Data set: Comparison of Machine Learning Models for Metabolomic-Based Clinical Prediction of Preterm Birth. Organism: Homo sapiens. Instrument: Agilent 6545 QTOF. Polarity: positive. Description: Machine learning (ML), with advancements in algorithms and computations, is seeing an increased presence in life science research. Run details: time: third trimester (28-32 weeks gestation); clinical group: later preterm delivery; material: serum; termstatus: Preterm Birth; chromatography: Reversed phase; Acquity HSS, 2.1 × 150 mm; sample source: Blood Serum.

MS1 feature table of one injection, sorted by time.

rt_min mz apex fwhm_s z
0.08 120.969 2.7e2 3 -
0.09 99.986 2.6e2 3 -
0.14 231.907 2.8e2 2 -
0.15 194.936 3.2e2 3 -
0.18 180.989 3.2e2 7 -
0.18 117.935 3.2e2 6 -
0.20 71.929 3.0e2 2 -
0.21 224.127 3.6e2 4 -
0.21 194.935 3.0e2 1 -
0.21 90.947 2.8e2 5 -
0.22 73.945 3.5e2 13 -
0.24 97.933 2.9e2 9 -
0.25 114.967 3.0e2 17 -
0.27 103.955 3.2e2 7 -
0.27 124.963 2.9e2 3 -
0.28 180.989 3.1e2 7 -
0.29 154.966 3.3e2 13 -
0.29 71.929 3.1e2 2 -
0.29 99.987 2.3e2 2 -
0.29 174.160 2.9e2 3 -
0.30 146.980 4.2e2 32 -
0.31 117.935 2.7e2 2 -
0.37 103.955 2.8e2 3 -
0.38 64.016 3.3e2 13 -
0.38 193.997 2.8e2 4 -
0.40 88.953 3.6e2 6 -
0.42 97.933 3.7e2 12 -
0.42 188.919 2.8e2 5 -
0.42 183.987 3.9e2 3 -
0.45 223.988 3.8e2 10 -
0.47 88.953 3.9e2 15 -
0.52 194.117 3.4e2 9 -
0.55 154.966 3.4e2 7 -
0.57 173.031 3.0e2 2 -
0.58 188.919 3.5e2 10 -
0.58 143.959 3.1e2 7 -
0.58 114.966 3.0e2 3 -
0.59 103.955 3.8e2 12 -
0.63 223.988 3.1e2 4 -
0.63 89.940 4.1e2 12 -
